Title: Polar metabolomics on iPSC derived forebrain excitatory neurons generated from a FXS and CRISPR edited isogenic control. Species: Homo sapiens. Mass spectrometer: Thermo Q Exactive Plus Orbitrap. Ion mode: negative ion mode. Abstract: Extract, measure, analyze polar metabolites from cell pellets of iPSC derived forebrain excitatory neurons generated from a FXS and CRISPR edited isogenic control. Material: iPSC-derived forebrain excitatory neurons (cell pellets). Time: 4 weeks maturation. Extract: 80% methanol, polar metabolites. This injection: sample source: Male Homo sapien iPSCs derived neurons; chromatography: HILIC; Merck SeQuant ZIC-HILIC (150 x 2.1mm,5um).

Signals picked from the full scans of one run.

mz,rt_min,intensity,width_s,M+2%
106.044,0.13,1.3e5,12,-
147.075,0.13,6.8e4,6,-
167.045,0.13,6.1e4,7,-
127.014,0.13,5.5e4,23,-
254.080,0.13,3.6e4,3,-
112.984,0.23,5.8e4,32,-
214.092,0.23,3.5e4,7,-
117.020,0.25,2.3e5,6,-
106.036,0.28,8.3e4,7,-
166.025,0.28,3.7e4,10,-
211.082,0.28,3.3e4,10,-
121.029,0.30,2.2e5,64,-
163.112,0.30,7.5e4,101,-
139.006,0.30,4.7e4,22,-
188.046,0.30,4.3e4,7,-
71.013,0.30,3.7e4,13,-
163.050,0.30,3.2e4,7,-
148.087,0.33,3.6e4,7,-
111.008,0.33,3.2e4,6,-
95.979,0.35,4.9e4,36,-
92.974,0.35,4.8e4,17,-
163.025,0.35,3.7e4,10,-
160.014,0.35,3.6e4,7,-
96.976,0.35,3.3e4,12,-
124.039,0.38,4.9e4,13,-
91.012,0.38,3.5e4,19,-
117.020,0.40,1.7e5,9,-
185.154,0.40,4.5e4,17,-
154.946,0.40,3.6e4,7,-
220.101,0.42,4.4e4,35,-
151.039,0.42,3.3e4,10,-
166.017,0.45,5.4e4,22,-
115.039,0.45,5.3e4,36,-
191.118,0.45,5.0e4,13,-
145.059,0.45,4.4e4,28,-
162.041,0.45,4.0e4,7,-
137.939,0.45,4.0e4,23,-
178.025,0.45,3.3e4,12,-
143.070,0.47,5.4e4,26,-
144.043,0.47,4.8e4,9,-
